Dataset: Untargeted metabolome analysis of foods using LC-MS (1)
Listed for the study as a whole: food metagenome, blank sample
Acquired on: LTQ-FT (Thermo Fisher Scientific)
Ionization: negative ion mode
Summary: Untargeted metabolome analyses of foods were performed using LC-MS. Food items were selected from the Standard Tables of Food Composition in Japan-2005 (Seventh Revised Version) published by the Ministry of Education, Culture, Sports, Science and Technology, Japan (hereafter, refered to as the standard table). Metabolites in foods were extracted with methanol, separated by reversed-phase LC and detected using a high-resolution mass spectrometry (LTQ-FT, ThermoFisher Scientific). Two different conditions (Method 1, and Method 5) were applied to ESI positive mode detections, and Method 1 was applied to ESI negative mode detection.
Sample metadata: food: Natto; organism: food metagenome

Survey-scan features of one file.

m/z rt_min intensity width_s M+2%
591.279 31.05 8.0e4 12 -
458.262 31.05 7.8e4 33 -
571.347 31.08 7.9e4 10 -
945.517 31.08 7.7e4 14 -
670.306 31.11 1.3e5 31 -
690.574 31.11 7.0e4 19 -
613.284 31.14 1.4e5 12 -
480.174 31.14 1.1e5 15 -
251.104 31.14 5.6e4 13 -
802.374 31.17 2.9e5 12 9
459.246 31.17 9.6e4 15 -
557.331 31.17 6.3e4 11 -
389.073 31.19 1.1e5 15 -
359.099 31.19 9.7e4 27 -
508.205 31.22 2.9e5 13 -
431.179 31.22 1.9e5 15 -
613.856 31.22 6.4e4 18 -
724.280 31.22 5.8e4 29 -
397.246 31.25 6.7e4 36 -
1037.566 31.25 5.7e4 31 -
588.231 31.27 1.2e5 11 -
800.347 31.27 1.0e5 10 -
372.214 31.27 9.9e4 42 -
229.156 31.30 1.7e5 18 -
480.283 31.30 8.1e4 32 -
444.247 31.30 6.6e4 16 -
1111.566 31.30 6.1e4 13 -
796.337 31.33 1.9e5 29 -
415.220 31.33 1.2e5 13 -
595.237 31.33 1.0e5 13 -
819.401 31.33 7.8e4 68 -
620.342 31.33 7.2e4 10 -
409.173 31.35 1.8e5 11 -
760.364 31.35 5.9e4 11 -
614.279 31.35 5.7e4 22 -
588.264 31.38 2.8e5 11 -
318.113 31.38 1.1e5 18 -
356.219 31.38 5.9e4 14 -
691.342 31.41 1.6e5 69 -
399.273 31.41 7.5e4 11 -
590.232 31.43 1.0e5 11 -
617.305 31.43 7.9e4 11 -
302.172 31.43 6.5e4 11 -
854.464 31.46 8.0e4 14 -
613.867 31.46 6.4e4 22 -
534.188 31.46 5.6e4 11 -
308.125 31.49 1.9e5 27 -
360.178 31.49 1.3e5 13 -
757.385 31.49 6.8e4 10 -
399.225 31.51 2.4e5 13 -
1045.458 31.51 5.8e4 10 -
378.167 31.54 1.2e5 13 -
371.230 31.54 8.1e4 15 -
735.368 31.57 1.7e5 10 -
564.231 31.57 1.6e5 16 -
888.433 31.57 8.9e4 10 -
292.130 31.57 8.5e4 15 -
637.248 31.57 6.0e4 43 -
929.390 31.60 1.6e5 10 12
1111.395 31.60 1.2e5 12 18
855.448 31.62 1.8e5 10 -
702.368 31.62 1.8e5 10 -
359.062 31.62 8.3e4 27 -
901.491 31.62 6.8e4 13 -
690.577 31.65 7.8e4 30 -
613.848 31.65 7.5e4 29 -
373.173 31.65 6.6e4 13 -
802.374 31.68 1.7e5 16 8
797.417 31.68 1.2e5 16 -
720.321 31.68 5.7e4 10 -
461.204 31.71 2.6e5 15 -
519.215 31.71 6.8e4 566 -
523.264 31.71 6.7e4 10 -
516.231 31.73 2.4e5 66 -
470.190 31.73 7.2e4 24 -
601.321 31.73 6.3e4 11 -
472.278 31.76 1.5e5 13 -
684.358 31.76 7.7e4 11 -
344.183 31.76 6.8e4 12 -
922.381 31.76 6.0e4 21 -
831.401 31.78 5.6e4 30 -
530.284 31.81 2.1e5 12 -
732.333 31.81 1.6e5 35 -
511.268 31.81 9.5e4 14 -
690.542 31.81 7.8e4 25 -
607.358 31.81 6.2e4 9 -
870.385 31.84 2.9e5 11 -
690.555 31.84 6.9e4 6 -
888.407 31.84 6.2e4 12 -
344.219 31.86 1.2e5 19 -
965.337 31.86 8.0e4 29 -
447.210 31.86 7.4e4 16 28
402.244 31.86 6.4e4 14 -
1016.423 31.86 6.2e4 15 -
531.242 31.89 8.1e4 15 -
221.093 31.89 7.6e4 17 -
690.588 31.89 7.2e4 9 -
613.857 31.89 7.0e4 6 -
703.343 31.89 7.0e4 9 -
660.321 31.91 2.0e5 16 -
